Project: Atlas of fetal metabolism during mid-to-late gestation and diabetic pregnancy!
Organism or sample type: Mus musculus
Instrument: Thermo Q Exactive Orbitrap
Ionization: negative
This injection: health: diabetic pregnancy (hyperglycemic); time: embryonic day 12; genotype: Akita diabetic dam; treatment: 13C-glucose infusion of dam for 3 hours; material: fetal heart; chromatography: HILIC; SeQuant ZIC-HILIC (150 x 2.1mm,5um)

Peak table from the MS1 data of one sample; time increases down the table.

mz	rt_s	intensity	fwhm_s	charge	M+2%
140.964	926	7.7e4	319	-	-
169.086	926	1.6e4	585	-	-
312.913	926	1.5e4	205	-	-
266.037	926	1.3e4	289	-	-
297.152	933	1.6e4	452	-	-
478.788	933	1.5e4	24	-	-
547.953	933	9.1e3	65	-	-
182.896	936	4.2e4	21	-	-
120.900	936	1.0e4	289	-	-
221.117	936	9.8e3	96	-	-
125.023	936	8.9e3	144	-	-
182.935	940	9.6e4	75	-	-
182.987	940	7.8e4	62	-	-
182.993	940	5.1e4	24	-	-
210.925	940	1.1e4	192	-	-
150.936	940	9.4e3	218	-	-
234.157	940	8.4e3	192	-	-
182.980	943	2.2e4	45	-	-
184.936	946	2.3e4	178	-	-
258.890	946	1.7e4	287	-	-
196.940	946	1.1e4	222	-	-
328.923	950	1.0e5	202	-	-
305.993	950	2.5e4	263	-	-
166.060	950	1.1e4	59	-	-
197.956	950	1.0e4	17	-	-
330.921	950	1.0e4	178	-	-
469.975	950	8.4e3	133	-	-
200.932	950	8.2e3	27	-	-
182.898	953	4.9e4	21	-	-
183.030	953	3.4e4	59	-	-
116.905	953	2.5e4	473	-	-
251.164	953	8.2e3	211	-	-
167.052	957	1.4e4	543	-	-
322.861	957	9.5e3	270	-	-
182.990	960	9.7e4	181	-	-
184.986	960	3.1e4	48	-	-
268.070	960	2.4e4	263	-	-
198.948	960	1.6e4	178	-	-
158.974	960	1.5e4	290	-	-
330.912	960	1.2e4	226	-	-
169.122	960	1.0e4	400	-	-
430.871	960	9.0e3	89	-	-
262.144	960	8.3e3	76	-	-
90.970	964	1.7e5	581	-	-
182.929	964	4.8e4	41	-	-
315.884	964	1.3e4	185	-	-
173.969	964	1.2e4	158	-	-
174.916	964	1.2e4	289	-	-
156.941	967	1.9e5	316	-	-
182.937	967	7.8e4	59	-	-
256.889	967	1.7e4	269	-	-
168.057	967	1.1e4	213	-	-
290.016	971	1.4e4	269	-	-
142.961	971	1.2e4	280	-	-
135.065	971	1.1e4	435	-	-
193.106	974	1.3e4	503	-	-
141.965	974	1.1e4	296	-	-
547.952	974	9.2e3	82	-	-
250.946	977	1.8e5	209	-	-
406.900	977	3.4e4	219	-	-
332.895	977	2.5e4	178	-	-
288.894	977	2.0e4	229	-	-
148.960	977	1.8e4	253	-	-
154.945	977	1.5e4	24	-	-
212.949	977	1.1e4	185	-	-
156.947	981	1.6e4	222	-	-
276.925	981	1.5e4	147	-	-
72.968	981	1.4e4	513	-	-
234.925	981	1.4e4	213	-	-
388.852	981	9.9e3	99	-	-
190.917	984	1.5e4	269	-	-
184.994	984	1.1e4	123	-	-
172.969	988	2.0e5	212	-	-
74.992	988	3.5e4	449	-	-
288.069	988	2.7e4	151	-	-
251.946	988	2.1e4	185	-	-
214.932	988	1.1e4	259	-	-
163.060	988	9.8e3	95	-	-
252.943	991	2.0e4	192	-	-
232.936	991	1.1e4	185	-	-
415.990	991	1.1e4	256	-	-
407.900	991	8.6e3	83	-	-
314.885	995	5.6e4	192	-	-
329.923	995	1.7e4	171	-	-
118.007	995	1.4e4	246	-	-
392.862	995	1.4e4	175	-	-
235.180	995	1.1e4	120	-	-
274.917	995	9.6e3	202	-	-
208.952	998	1.2e4	195	-	-
142.994	998	8.5e3	92	-	-
184.987	1001	3.1e4	65	-	-
94.989	1001	8.8e3	24	-	-
280.904	1005	1.6e4	290	-	-
410.834	1005	1.0e4	174	-	-
270.892	1008	1.2e4	188	-	-
154.946	1008	1.2e4	71	-	-
256.915	1008	1.2e4	206	-	-
366.046	1008	1.1e4	178	-	-
138.981	1012	1.0e4	175	-	-
354.877	1015	4.3e4	209	-	-
182.997	1015	3.6e4	76	-	-
234.931	1015	1.7e4	216	-	-
152.982	1015	1.6e4	154	-	-
253.079	1015	1.4e4	283	-	-
414.843	1015	1.4e4	188	-	-
268.919	1015	1.1e4	144	-	-
254.918	1019	1.4e5	205	-	-
182.956	1019	1.2e5	31	-	-
182.930	1019	6.1e4	31	-	-
154.958	1019	5.0e4	202	-	-
154.971	1019	3.5e4	154	-	-
118.902	1019	2.4e4	466	-	-
194.963	1019	1.9e4	151	-	-
79.955	1019	1.6e4	109	-	-
447.994	1019	1.6e4	185	-	-
184.926	1019	1.3e4	151	-	-
248.079	1019	1.0e4	96	-	-
336.866	1022	2.2e4	212	-	-
232.948	1022	1.8e4	154	-	-
255.917	1022	1.7e4	202	-	-
292.915	1022	1.4e4	134	-	-
192.974	1022	1.3e4	181	-	-
328.886	1022	1.1e4	185	-	-
114.950	1026	2.8e4	313	-	-
185.026	1026	1.7e4	68	-	-
388.028	1026	1.2e4	188	-	-
105.018	1026	9.8e3	137	-	-
182.981	1029	3.6e4	31	-	-
183.031	1029	2.8e4	20	-	-
299.862	1029	1.5e4	17	-	-
184.942	1029	1.3e4	68	-	-
182.946	1032	3.7e4	154	-	-
156.907	1032	2.3e4	34	-	-
354.040	1032	1.5e4	185	-	-
141.018	1032	8.4e3	130	-	-
278.933	1032	8.4e3	44	-	-
182.896	1036	5.2e4	27	-	-
184.977	1036	1.1e4	51	-	-
294.922	1036	1.1e4	82	-	-
254.930	1039	2.2e4	150	-	-
296.881	1039	1.4e4	147	-	-
344.851	1039	1.3e4	257	-	-
321.105	1039	8.3e3	30	-	-
180.957	1042	6.5e4	287	-	-
376.859	1042	3.1e4	182	-	-
320.889	1042	1.7e4	154	-	-
194.951	1046	1.3e5	205	-	-
294.910	1046	4.2e4	202	-	-
276.900	1046	3.0e4	205	-	-
182.942	1046	2.3e4	51	-	-
111.007	1046	8.2e3	27	-	-
183.028	1049	4.9e4	17	-	-
234.956	1049	1.5e4	58	-	-
182.955	1053	1.3e5	188	-	-
300.903	1053	2.2e4	130	-	-
260.922	1053	2.2e4	106	-	-
411.956	1053	1.3e4	216	-	-
231.914	1053	1.3e4	277	-	-
126.054	1053	1.1e4	130	-	-
272.018	1056	4.6e4	293	-	-
178.974	1056	3.8e4	212	-	-
182.944	1056	2.9e4	34	-	-
410.822	1056	1.1e4	37	-	-
258.947	1056	1.1e4	144	-	-
296.899	1056	1.1e4	151	-	-
393.955	1056	1.0e4	144	-	-
181.957	1056	9.7e3	209	-	-
280.881	1056	8.2e3	31	-	-
316.892	1059	2.8e4	68	-	-
156.950	1059	1.0e4	161	-	-
113.034	1059	9.0e3	349	-	-
224.946	1059	8.3e3	27	-	-
222.914	1063	1.4e5	287	-	-
234.944	1063	6.1e4	134	-	-
306.896	1063	3.6e4	82	-	-
206.936	1063	1.4e4	68	-	-
189.957	1063	1.4e4	293	-	-
148.060	1063	1.0e4	387	-	-
260.935	1063	8.3e3	51	-	-
204.912	1066	1.1e5	226	-	-
312.010	1066	1.0e5	92	-	-
300.915	1066	4.7e4	44	-	-
426.853	1066	2.1e4	44	-	-
382.863	1066	1.9e4	31	-	-
460.840	1066	1.6e4	89	-	-
532.817	1066	1.2e4	21	-	-
120.995	1066	1.1e4	171	-	-
442.829	1066	1.1e4	55	-	-
346.843	1066	9.8e3	41	-	-
290.028	1070	7.2e4	297	-	-
246.929	1070	7.0e4	72	1	16
224.914	1070	5.7e4	300	-	-
312.900	1070	3.8e4	48	-	-
292.907	1070	2.3e4	31	-	-
342.871	1070	2.2e4	48	-	-
355.999	1070	2.1e4	44	-	-
271.907	1070	1.3e4	61	-	-
348.873	1070	1.2e4	34	-	-
282.903	1070	1.2e4	58	-	-
366.875	1070	1.1e4	34	-	-
